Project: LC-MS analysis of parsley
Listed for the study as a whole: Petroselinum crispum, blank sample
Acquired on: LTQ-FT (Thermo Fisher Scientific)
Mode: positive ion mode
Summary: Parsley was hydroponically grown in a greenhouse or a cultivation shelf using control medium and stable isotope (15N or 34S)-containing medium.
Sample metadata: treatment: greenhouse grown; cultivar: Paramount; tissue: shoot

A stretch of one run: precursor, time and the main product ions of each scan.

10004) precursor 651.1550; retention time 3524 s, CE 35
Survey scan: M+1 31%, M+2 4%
565.0906;5%
519.0623;59%
475.1392;3%
433.1373;4%
271.0634;100%

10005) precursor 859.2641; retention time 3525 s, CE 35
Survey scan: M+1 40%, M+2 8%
841.2126;3%
611.1198;7%
520.0398;2%
519.0629;100%
475.1331;2%
433.0439;7%
313.2052;2%
271.1148;69%

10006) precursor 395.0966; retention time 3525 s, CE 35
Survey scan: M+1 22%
377.2102;20%
291.0624;13%
273.0751;2%
231.0723;10%
164.9694;5%
146.9323;100%
127.0159;4%
118.9754;5%

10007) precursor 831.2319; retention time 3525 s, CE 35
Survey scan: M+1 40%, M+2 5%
301.1306;100%
286.1617;7%
258.0825;2%

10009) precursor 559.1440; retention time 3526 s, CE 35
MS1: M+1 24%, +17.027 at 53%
541.2586;21%
540.4678;7%
531.5430;6%
505.2899;6%
478.0654;5%
452.3524;4%
395.9436;5%
394.8701;100%
385.3860;5%
377.0992;15%
358.9839;6%
255.2025;4%
231.0616;13%
229.1102;14%

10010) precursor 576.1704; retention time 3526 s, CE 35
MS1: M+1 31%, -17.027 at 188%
558.4092;18%
557.3383;6%
541.2684;2%
429.3486;3%
426.2824;2%
395.1049;100%
358.9934;4%
255.2014;4%

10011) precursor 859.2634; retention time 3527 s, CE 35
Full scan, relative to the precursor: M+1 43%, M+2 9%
841.1694;3%
611.2255;9%
521.1789;3%
520.1848;4%
519.0679;100%
501.1548;2%
433.0768;9%
313.1360;3%
271.0544;77%

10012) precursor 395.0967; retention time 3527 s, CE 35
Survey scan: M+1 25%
377.1386;17%
291.1495;11%
230.9612;8%
165.0229;3%
146.9030;100%
126.9742;3%
118.9940;5%

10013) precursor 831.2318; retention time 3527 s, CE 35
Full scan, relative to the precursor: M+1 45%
301.0261;100%
286.0867;9%

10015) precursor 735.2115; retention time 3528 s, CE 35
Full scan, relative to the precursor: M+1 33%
649.1105;6%
519.0547;54%
487.1567;4%
475.2729;3%
433.0408;5%
271.0668;100%

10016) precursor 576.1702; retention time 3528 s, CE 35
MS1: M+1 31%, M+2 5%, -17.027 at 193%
558.4285;14%
557.6331;8%
556.4980;4%
495.0862;2%
439.1219;2%
394.9861;100%
327.1536;2%
255.1041;3%

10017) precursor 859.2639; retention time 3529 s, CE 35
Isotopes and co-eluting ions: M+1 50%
840.7905;3%
611.2064;9%
521.2462;4%
520.2869;4%
519.1335;100%
501.1404;3%
433.0760;8%
313.0820;2%
271.0610;71%

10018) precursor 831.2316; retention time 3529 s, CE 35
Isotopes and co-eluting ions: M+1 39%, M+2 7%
301.1913;100%
286.1422;8%

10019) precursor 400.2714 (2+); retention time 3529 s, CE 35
490.2701;53%
446.2063;100%
385.1262;47%
383.2166;35%
382.2739;11%
380.9953;10%
358.1642;54%
341.2459;17%
314.2298;16%
297.1471;16%
234.9393;10%
190.9212;11%
175.0265;9%
147.0649;36%

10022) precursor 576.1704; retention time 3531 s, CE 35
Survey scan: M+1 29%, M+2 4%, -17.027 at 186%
558.9403;4%
558.2227;13%
557.3507;7%
532.0738;4%
494.3630;5%
395.0775;100%
393.7657;5%
383.1561;2%

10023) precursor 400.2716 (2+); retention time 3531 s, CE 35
490.2272;62%
446.2274;100%
429.2072;10%
385.1014;47%
383.2747;32%
382.6372;13%
358.2820;57%
341.1217;29%
336.8203;11%
314.2019;15%
297.1438;10%
191.0298;9%
147.0402;49%
130.9581;10%

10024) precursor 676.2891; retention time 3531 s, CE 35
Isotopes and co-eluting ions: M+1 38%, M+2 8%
658.3771;34%
657.7103;16%
640.2025;12%
601.3517;37%
583.3931;7%
547.0964;56%
529.2059;100%
511.2401;53%
454.2045;15%
436.2414;15%
408.1910;12%
326.2835;8%
313.0926;10%
309.1616;8%

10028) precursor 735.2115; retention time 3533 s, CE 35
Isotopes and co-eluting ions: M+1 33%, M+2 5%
650.1200;4%
649.0852;5%
520.0905;26%
519.0977;44%
488.1749;4%
487.1104;5%
475.0294;3%
433.1104;3%
272.1526;30%
271.0480;100%

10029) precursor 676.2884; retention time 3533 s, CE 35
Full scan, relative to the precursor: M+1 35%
658.2597;41%
657.4637;10%
640.2905;12%
601.2881;35%
583.2271;8%
547.1407;60%
529.1157;100%
511.1990;57%
454.1600;14%
436.2188;15%
408.2457;9%
326.2440;8%
313.0480;7%
309.1285;9%

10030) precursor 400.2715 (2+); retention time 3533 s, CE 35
534.2104;21%
490.4111;72%
446.3059;100%
385.2148;45%
383.2265;33%
381.1423;10%
358.2169;50%
341.2573;16%
337.0460;9%
314.2028;18%
297.1956;10%
190.9388;13%
175.0196;9%
147.0072;45%

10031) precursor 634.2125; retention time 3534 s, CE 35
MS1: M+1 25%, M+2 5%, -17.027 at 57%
625.4756;7%
616.2581;100%
605.4289;8%
590.5878;11%
587.8357;8%
573.2609;11%
572.1113;13%
486.4819;17%
453.0151;41%
452.2867;8%
433.2559;10%
347.0399;9%
308.1401;16%
272.1905;7%

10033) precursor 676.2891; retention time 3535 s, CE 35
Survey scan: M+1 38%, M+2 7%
658.1908;39%
640.2534;11%
601.3144;40%
583.3531;8%
547.1173;52%
529.1402;100%
511.1780;54%
454.1355;16%
436.1562;14%
426.1843;9%
408.1897;9%
326.2880;10%
313.0403;10%
309.1515;9%

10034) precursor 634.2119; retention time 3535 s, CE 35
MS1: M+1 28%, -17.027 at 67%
616.2819;97%
615.4028;100%
598.4257;12%
553.3814;13%
509.1122;17%
508.3656;13%
500.3007;14%
453.0001;47%
452.1238;16%
451.2717;12%
308.1590;25%
290.9871;11%
288.8544;12%
271.0562;16%

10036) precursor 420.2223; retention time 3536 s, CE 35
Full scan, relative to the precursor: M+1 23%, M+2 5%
403.1117;5%
402.2643;38%
384.7862;10%
379.2254;7%
358.1214;5%
288.1328;6%
284.0875;100%
271.2433;4%
265.2047;5%
248.8899;60%
230.8372;14%
154.0077;4%
137.0991;59%
126.8899;7%

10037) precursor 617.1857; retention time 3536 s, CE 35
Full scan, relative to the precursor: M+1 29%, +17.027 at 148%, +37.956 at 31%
608.8546;5%
599.1642;100%
594.6706;6%
585.3867;16%
584.3698;6%
583.4919;16%
581.3965;18%
573.1805;21%
571.2732;8%
545.4300;6%
481.0483;4%
405.0953;9%
369.4171;5%
315.0822;6%

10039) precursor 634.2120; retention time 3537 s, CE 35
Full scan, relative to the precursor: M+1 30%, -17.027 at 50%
617.0795;15%
616.2881;100%
615.3375;56%
605.6409;13%
601.3638;15%
598.4374;21%
597.4666;12%
589.7925;15%
571.4875;25%
509.3970;22%
469.2432;10%
434.4819;13%
308.1199;27%
289.0679;10%

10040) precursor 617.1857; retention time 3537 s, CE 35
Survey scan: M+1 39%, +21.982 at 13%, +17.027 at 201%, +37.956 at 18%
600.0828;4%
599.1899;100%
585.6318;14%
582.2597;6%
581.4922;13%
580.3629;13%
573.2636;33%
572.4240;13%
555.6620;5%
554.2641;4%
525.2021;6%
455.1106;5%
437.1279;4%
285.3126;5%

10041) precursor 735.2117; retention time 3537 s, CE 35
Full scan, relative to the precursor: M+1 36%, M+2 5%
718.2417;3%
717.0563;3%
650.1146;5%
649.0020;4%
520.2224;38%
519.1276;40%
488.2720;6%
487.0732;4%
476.1207;2%
434.1261;4%
433.0679;2%
272.1973;45%
271.0855;100%

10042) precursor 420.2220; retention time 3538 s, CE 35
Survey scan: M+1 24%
403.1041;5%
402.4113;21%
385.0243;7%
367.2480;5%
357.2720;9%
349.2201;5%
345.8528;5%
284.1050;100%
266.1458;8%
249.0291;46%
231.0460;7%
169.0650;6%
153.8358;5%
137.0675;64%

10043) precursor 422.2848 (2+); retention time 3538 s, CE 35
534.4044;32%
490.3388;78%
473.0970;6%
446.3003;100%
429.2548;9%
402.2874;77%
385.2635;12%
381.0481;9%
358.1678;31%
341.2354;8%
314.2368;7%
297.2196;8%
190.8961;6%
147.0611;28%

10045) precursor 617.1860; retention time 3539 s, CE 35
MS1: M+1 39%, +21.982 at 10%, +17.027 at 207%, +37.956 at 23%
599.1931;100%
598.4319;25%
585.0440;31%
583.3730;8%
581.3676;22%
573.3472;33%
555.4223;8%
532.2731;7%
527.3930;7%
513.7050;12%
480.2075;10%
453.5374;5%
440.3291;6%
415.8183;5%

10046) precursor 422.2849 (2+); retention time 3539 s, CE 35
534.4057;36%
490.3148;83%
486.3022;7%
446.3130;100%
429.1794;10%
402.2572;76%
385.1461;11%
358.1745;34%
341.1832;13%
314.2225;13%
297.1926;7%
234.8533;6%
190.7679;8%
147.0503;30%

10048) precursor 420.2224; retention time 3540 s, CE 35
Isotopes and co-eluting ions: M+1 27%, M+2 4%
411.3487;14%
403.1032;11%
402.2745;33%
401.1928;12%
385.0028;12%
375.1258;6%
367.2297;7%
360.2061;14%
301.1347;9%
285.1928;6%
284.0625;100%
248.9521;45%
231.0253;8%
137.0605;36%

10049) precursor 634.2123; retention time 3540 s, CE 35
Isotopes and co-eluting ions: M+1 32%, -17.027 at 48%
618.0599;10%
617.2147;100%
605.3264;10%
603.2694;14%
591.0978;59%
581.0317;10%
568.2780;9%
554.4485;19%
503.0724;13%
467.8329;11%
466.2952;12%
457.2404;9%
270.7804;36%
255.0978;23%

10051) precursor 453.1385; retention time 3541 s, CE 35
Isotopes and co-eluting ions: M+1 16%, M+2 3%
435.3376;22%
434.6991;17%
417.1437;9%
399.1341;5%
393.3391;6%
351.1000;28%
309.1783;11%
291.1011;15%
288.8734;6%
254.7606;6%
231.0521;9%
169.1097;6%
146.9788;100%
145.1715;4%

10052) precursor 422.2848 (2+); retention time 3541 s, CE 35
578.3751;11%
534.3724;53%
530.3427;8%
490.3459;88%
446.2910;100%
429.1528;10%
404.2300;8%
402.1854;69%
385.0650;8%
380.9513;10%
358.1713;31%
341.1961;9%
314.2710;13%
147.0414;34%

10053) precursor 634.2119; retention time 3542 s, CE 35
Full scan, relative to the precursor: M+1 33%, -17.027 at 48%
618.2396;14%
617.3869;100%
603.9908;13%
591.0078;90%
584.3842;13%
573.4385;13%
553.7231;19%
503.2487;24%
468.2416;13%
454.2886;14%
453.3119;13%
435.7042;16%
432.2372;14%
271.1458;22%

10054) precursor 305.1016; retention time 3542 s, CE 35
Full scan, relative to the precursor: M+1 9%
202.9834;100%

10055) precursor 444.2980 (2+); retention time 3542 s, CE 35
534.2974;41%
490.2691;100%
473.2501;12%
429.2714;47%
427.1868;24%
426.2215;13%
424.9587;8%
402.2195;77%
385.1873;31%
358.2241;10%
341.1877;8%
177.1245;8%
175.1700;10%
147.0590;42%

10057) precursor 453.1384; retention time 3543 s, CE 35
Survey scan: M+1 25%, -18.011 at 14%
435.3466;26%
434.7072;12%
407.0316;6%
365.3140;5%
351.1978;29%
339.1953;5%
309.1435;21%
291.1046;20%
271.1215;9%
267.3025;4%
255.1366;7%
230.9603;6%
185.1938;7%
146.9285;100%

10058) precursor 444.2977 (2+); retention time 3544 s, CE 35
578.4343;7%
534.2945;51%
490.2595;100%
473.1953;15%
429.2037;45%
427.2857;17%
425.0461;7%
402.2227;61%
385.3063;17%
358.1396;15%
341.1288;12%
297.1229;11%
191.0455;8%
147.0368;37%

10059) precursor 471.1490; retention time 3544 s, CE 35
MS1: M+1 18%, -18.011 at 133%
454.3297;21%
453.5344;33%
452.7637;100%
427.2937;56%
410.7797;29%
397.2090;20%
387.3989;20%
367.1568;46%
341.2241;26%
313.3421;21%
297.0792;27%
227.0271;21%
225.1374;23%
208.8034;19%

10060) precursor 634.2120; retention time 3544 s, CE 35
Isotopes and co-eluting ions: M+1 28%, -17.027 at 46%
618.5011;9%
617.2930;100%
616.6375;22%
612.3042;14%
591.1449;54%
554.1885;9%
550.6334;11%
502.9493;29%
479.4514;8%
453.1078;16%
310.3725;9%
271.8894;18%
271.0176;12%
255.1129;40%

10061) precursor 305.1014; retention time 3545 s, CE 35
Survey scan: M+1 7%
203.0227;100%

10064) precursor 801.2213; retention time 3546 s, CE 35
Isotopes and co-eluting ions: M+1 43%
301.0688;100%
286.0584;10%

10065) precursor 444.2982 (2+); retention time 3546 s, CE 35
578.2341;16%
534.3307;69%
490.3395;100%
473.2639;16%
429.1698;45%
427.2229;29%
426.2860;11%
402.2859;71%
385.3192;30%
358.1706;22%
341.1683;19%
265.1033;10%
190.8980;10%
147.0346;43%

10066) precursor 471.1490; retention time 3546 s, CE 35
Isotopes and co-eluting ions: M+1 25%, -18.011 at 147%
453.3576;100%
452.6850;16%
440.9162;18%
435.3972;25%
433.3815;12%
429.9789;30%
424.9260;24%
411.2107;29%
397.2038;29%
389.4603;15%
383.3776;25%
307.0859;13%
281.1290;12%
216.0056;15%

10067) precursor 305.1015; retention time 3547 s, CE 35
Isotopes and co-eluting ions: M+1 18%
203.0209;100%

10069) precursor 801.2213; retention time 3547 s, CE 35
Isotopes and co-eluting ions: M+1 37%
301.0439;100%
286.0179;8%

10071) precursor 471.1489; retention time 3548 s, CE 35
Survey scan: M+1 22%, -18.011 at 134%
452.9937;100%
435.2839;15%
429.5102;20%
427.4488;31%
391.0266;13%
383.3317;22%
342.1556;17%
327.3091;13%
325.0647;14%
309.2348;12%
290.2263;18%
268.9597;22%
223.1399;16%
191.0517;14%

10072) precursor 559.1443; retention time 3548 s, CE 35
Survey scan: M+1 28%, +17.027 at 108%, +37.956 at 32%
541.2965;100%
540.2552;23%
531.5400;35%
515.2966;36%
513.8042;47%
484.6646;26%
411.3903;23%
395.0801;58%
394.2698;21%
377.0894;29%
354.4368;24%
317.3707;24%
311.3434;49%
231.1976;33%

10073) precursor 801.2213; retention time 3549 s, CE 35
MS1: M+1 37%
302.1698;35%
301.0197;100%
287.0352;4%
285.9619;10%
258.0945;2%

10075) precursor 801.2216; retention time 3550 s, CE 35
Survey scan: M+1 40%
301.0857;100%
286.1549;9%
258.1287;2%

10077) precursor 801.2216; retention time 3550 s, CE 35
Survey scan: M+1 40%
302.0674;38%
301.0999;100%
287.1250;4%
286.0559;10%

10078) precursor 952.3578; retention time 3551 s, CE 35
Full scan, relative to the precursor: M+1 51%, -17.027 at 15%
936.5025;72%
933.7407;37%
932.2049;100%
898.4827;33%
846.2397;37%
831.1393;27%
800.5963;45%
776.3969;69%
766.6129;65%
718.1786;35%
650.3323;33%
584.2710;35%
519.8311;59%
301.1304;57%

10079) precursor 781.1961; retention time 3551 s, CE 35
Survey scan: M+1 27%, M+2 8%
762.9068;3%
695.1046;6%
533.2333;7%
519.0793;100%
475.2891;4%
433.0430;7%
271.0675;73%
244.9887;2%

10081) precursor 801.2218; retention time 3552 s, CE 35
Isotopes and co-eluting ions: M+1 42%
301.0233;100%
286.0507;9%

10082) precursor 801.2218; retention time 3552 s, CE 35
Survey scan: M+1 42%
302.0833;33%
301.1186;100%
287.1884;3%
286.1093;9%

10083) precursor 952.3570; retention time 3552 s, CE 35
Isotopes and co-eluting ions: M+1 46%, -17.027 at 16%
934.2427;24%
863.8022;92%
848.5598;31%
823.4601;100%
800.9798;72%
777.6788;34%
736.6135;43%
695.3502;91%
584.5659;47%
572.4454;34%
452.2770;31%
304.1289;46%

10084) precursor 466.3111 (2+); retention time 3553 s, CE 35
622.4011;8%
578.3515;48%
534.2902;83%
517.0720;8%
490.2818;100%
473.1981;13%
446.3076;88%
429.1586;11%
402.3593;30%
385.1804;11%
358.1134;12%
341.2252;12%
297.2841;7%
147.0670;20%

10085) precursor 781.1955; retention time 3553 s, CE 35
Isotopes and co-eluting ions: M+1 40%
694.9340;3%
533.1036;8%
519.0901;100%
475.0580;3%
433.0984;7%
313.2658;2%
271.1173;73%
245.1739;3%

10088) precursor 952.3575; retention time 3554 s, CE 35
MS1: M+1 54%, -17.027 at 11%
921.0083;100%
916.4886;15%
902.4775;30%
886.5842;33%
854.0273;42%
790.2773;24%
788.3618;23%
770.1718;17%
721.2280;14%
682.5689;18%
675.0662;16%
655.1746;46%
614.6600;35%
415.2833;24%

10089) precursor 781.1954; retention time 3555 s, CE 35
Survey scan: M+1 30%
694.9918;3%
533.1984;6%
519.1710;100%
475.0978;3%
433.1320;6%
313.1245;2%
271.1679;71%

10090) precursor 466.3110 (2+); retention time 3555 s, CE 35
622.2689;10%
578.3182;47%
534.2374;99%
530.3962;8%
517.1373;15%
490.3615;100%
473.2014;13%
448.2998;10%
446.2253;92%
429.1693;13%
402.2504;44%
385.3172;8%
358.1353;17%
146.9647;18%

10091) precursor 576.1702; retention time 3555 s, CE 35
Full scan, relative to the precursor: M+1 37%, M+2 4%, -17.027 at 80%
558.3278;24%
557.2457;16%
530.1906;5%
525.0428;6%
438.3770;13%
420.1069;4%
415.9214;3%
395.0719;100%
394.0481;3%
392.6750;4%
271.1332;4%
269.0624;6%
231.2042;4%
178.2144;4%

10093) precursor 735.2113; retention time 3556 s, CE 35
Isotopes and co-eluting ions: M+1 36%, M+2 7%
519.0241;38%
487.2408;7%
271.0890;100%

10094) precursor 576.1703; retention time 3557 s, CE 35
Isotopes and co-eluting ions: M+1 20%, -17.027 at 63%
559.2037;3%
558.2357;17%
557.3386;12%
556.6494;4%
540.2703;3%
531.3363;3%
459.3904;4%
443.2994;3%
440.8726;3%
439.3301;4%
438.1891;8%
395.0331;100%
375.2927;4%
273.2142;3%

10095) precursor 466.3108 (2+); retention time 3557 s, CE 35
622.4589;22%
578.3814;48%
574.1511;7%
534.3669;100%
517.1960;11%
490.3351;94%
473.3224;16%
446.3247;74%
429.2851;13%
402.2838;35%
358.2398;10%
341.1780;9%
297.1082;8%
147.0274;15%

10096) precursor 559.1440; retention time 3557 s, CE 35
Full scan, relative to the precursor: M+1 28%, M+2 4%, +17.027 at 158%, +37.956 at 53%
549.7266;46%
541.3055;100%
540.3448;27%
525.6822;40%
515.3361;23%
512.9751;34%
500.9510;40%
485.3105;17%
484.1149;19%
394.9870;32%
347.1440;20%
345.1566;27%
285.1821;18%
271.2439;42%

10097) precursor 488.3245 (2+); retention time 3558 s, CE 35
622.3649;22%
578.3891;60%
574.3736;11%
534.2424;100%
530.3926;11%
517.1703;18%
473.1376;33%
471.3133;20%
470.3995;11%
446.3115;64%
429.2159;22%
402.3146;24%
341.1867;10%
147.0101;24%

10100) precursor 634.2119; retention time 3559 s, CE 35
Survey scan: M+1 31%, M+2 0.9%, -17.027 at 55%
617.3762;27%
616.4382;99%
615.6172;100%
598.5226;13%
579.6071;18%
559.5383;13%
509.3161;22%
508.0097;13%
464.1407;11%
453.2779;33%
451.4921;14%
435.1478;28%
411.0700;15%
288.8297;12%

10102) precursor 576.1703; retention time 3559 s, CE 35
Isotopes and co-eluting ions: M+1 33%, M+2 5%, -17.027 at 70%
567.3104;3%
566.5276;5%
562.1693;5%
559.4109;3%
558.3646;14%
557.4164;17%
548.4011;6%
438.3796;10%
395.0576;100%
367.4400;3%
359.2038;7%
264.2199;3%
255.0936;4%
237.7431;3%

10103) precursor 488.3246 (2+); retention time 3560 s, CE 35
622.2738;34%
578.3873;81%
534.2353;100%
517.2750;15%
473.2747;34%
471.0496;20%
470.2719;12%
446.1610;58%
429.1600;23%
402.3330;36%
385.2546;17%
341.1519;16%
177.0523;12%
147.0484;28%

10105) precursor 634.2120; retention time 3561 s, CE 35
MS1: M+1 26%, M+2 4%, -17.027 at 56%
624.7672;26%
616.4048;50%
615.7292;100%
598.3826;17%
590.4539;12%
589.6639;13%
588.4361;13%
586.7084;12%
585.6286;12%
552.1656;13%
543.3470;12%
452.9968;59%
451.9945;13%
433.5176;12%

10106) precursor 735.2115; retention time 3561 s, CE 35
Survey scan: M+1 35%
520.1231;23%
519.1066;31%
488.3037;7%
487.2111;7%
272.1094;42%
271.0758;100%

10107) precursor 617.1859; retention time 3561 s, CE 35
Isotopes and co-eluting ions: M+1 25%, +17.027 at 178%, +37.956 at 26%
599.4276;100%
598.6738;24%
595.5585;14%
585.2604;19%
581.2512;24%
573.2850;48%
572.6384;9%
571.2467;15%
545.0315;12%
539.1088;8%
531.1461;11%
527.0782;8%
405.0608;9%
275.2708;10%

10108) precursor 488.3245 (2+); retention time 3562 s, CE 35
666.3707;12%
622.3950;44%
578.3761;72%
534.3727;100%
517.1097;26%
473.1803;38%
471.3399;37%
446.3305;73%
429.2020;21%
402.3326;26%
385.2327;11%
358.3220;10%
190.8687;12%
147.0671;28%

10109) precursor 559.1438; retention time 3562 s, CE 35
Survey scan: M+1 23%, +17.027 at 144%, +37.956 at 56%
541.1701;100%
540.2764;31%
531.1733;79%
527.2731;33%
524.0287;35%
478.4494;36%
477.4875;34%
427.3790;44%
424.2695;34%
395.8279;32%
359.0410;30%
311.1792;38%
309.0372;38%
265.0744;44%

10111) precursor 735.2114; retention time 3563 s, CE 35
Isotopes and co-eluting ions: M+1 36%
520.0435;21%
519.0812;29%
488.2021;4%
487.2006;7%
272.0865;39%
271.0479;100%

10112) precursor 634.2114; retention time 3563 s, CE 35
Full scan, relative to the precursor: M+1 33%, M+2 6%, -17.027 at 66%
617.1414;34%
616.4450;100%
615.4470;38%
598.2244;18%
581.3053;12%
552.8840;23%
532.1821;18%
501.4149;16%
480.0616;11%
471.3450;16%
437.2789;12%
417.0124;21%
395.1016;14%
270.8268;28%

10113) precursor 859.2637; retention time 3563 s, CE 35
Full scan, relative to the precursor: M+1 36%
841.3990;3%
611.2272;9%
521.1661;2%
519.1470;100%
475.0759;3%
433.1181;10%
349.1599;2%
271.1431;69%

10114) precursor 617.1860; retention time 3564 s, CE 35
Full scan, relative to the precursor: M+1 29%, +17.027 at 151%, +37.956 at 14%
608.1314;7%
599.1265;100%
589.6420;4%
585.0748;11%
581.1710;8%
573.2343;19%
571.2198;3%
535.7325;5%
530.7072;6%
515.4788;5%
454.9436;6%
442.9813;6%
413.3409;4%
315.3387;3%

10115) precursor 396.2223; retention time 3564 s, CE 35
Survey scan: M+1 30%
378.2246;12%
368.8415;3%
361.0060;100%
360.1146;20%
342.9616;62%
292.0271;3%
266.0037;3%
248.9951;18%
248.2478;8%
230.9310;58%
213.1060;3%
148.0551;26%
147.0126;28%
126.9430;14%

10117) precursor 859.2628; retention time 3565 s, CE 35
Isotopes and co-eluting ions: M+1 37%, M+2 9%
841.1304;4%
611.3525;6%
521.0948;2%
519.1278;100%
433.1520;6%
271.0918;58%

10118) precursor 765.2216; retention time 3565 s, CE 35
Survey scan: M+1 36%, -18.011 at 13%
747.2278;3%
721.0384;4%
679.1275;9%
549.1688;54%
531.0881;3%
517.2513;4%
505.1746;4%
463.1113;4%
343.1542;3%
301.1317;100%
286.1119;6%
258.0593;5%

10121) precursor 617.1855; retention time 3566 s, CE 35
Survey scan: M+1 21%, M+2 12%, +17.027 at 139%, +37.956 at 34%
607.8133;10%
600.3687;6%
599.2612;100%
598.1511;15%
592.4042;6%
585.1966;6%
583.2267;6%
581.2213;12%
573.2515;22%
571.2805;7%
545.1998;7%
527.4108;6%
437.1205;7%
268.1801;6%

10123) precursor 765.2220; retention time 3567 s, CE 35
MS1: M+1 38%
747.0844;3%
679.1113;9%
549.1194;54%
531.0874;2%
517.2302;4%
505.1414;4%
463.1387;4%
301.0712;100%
286.2056;6%
258.1209;5%

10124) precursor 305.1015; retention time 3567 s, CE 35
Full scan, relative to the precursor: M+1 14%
202.9755;100%

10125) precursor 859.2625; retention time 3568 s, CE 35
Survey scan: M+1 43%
841.3524;3%
611.2802;6%
593.2947;2%
520.1158;2%
519.0848;100%
475.3186;3%
433.0944;9%
349.1667;2%
313.0789;3%
271.1007;72%

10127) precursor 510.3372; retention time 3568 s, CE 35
492.2520;25%
491.2222;11%
490.2601;100%
473.2411;14%
447.3513;9%
446.2955;44%
429.0923;17%
402.3309;21%
385.2570;16%
358.2465;10%
353.2447;8%
322.9887;8%
265.0477;9%
147.1112;11%

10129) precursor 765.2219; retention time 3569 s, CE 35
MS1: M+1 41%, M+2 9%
747.0630;4%
721.0900;3%
679.1133;11%
549.1271;55%
531.1821;3%
517.2399;5%
505.2075;5%
463.1297;4%
343.2498;2%
301.0931;100%
286.1265;8%
258.1579;5%
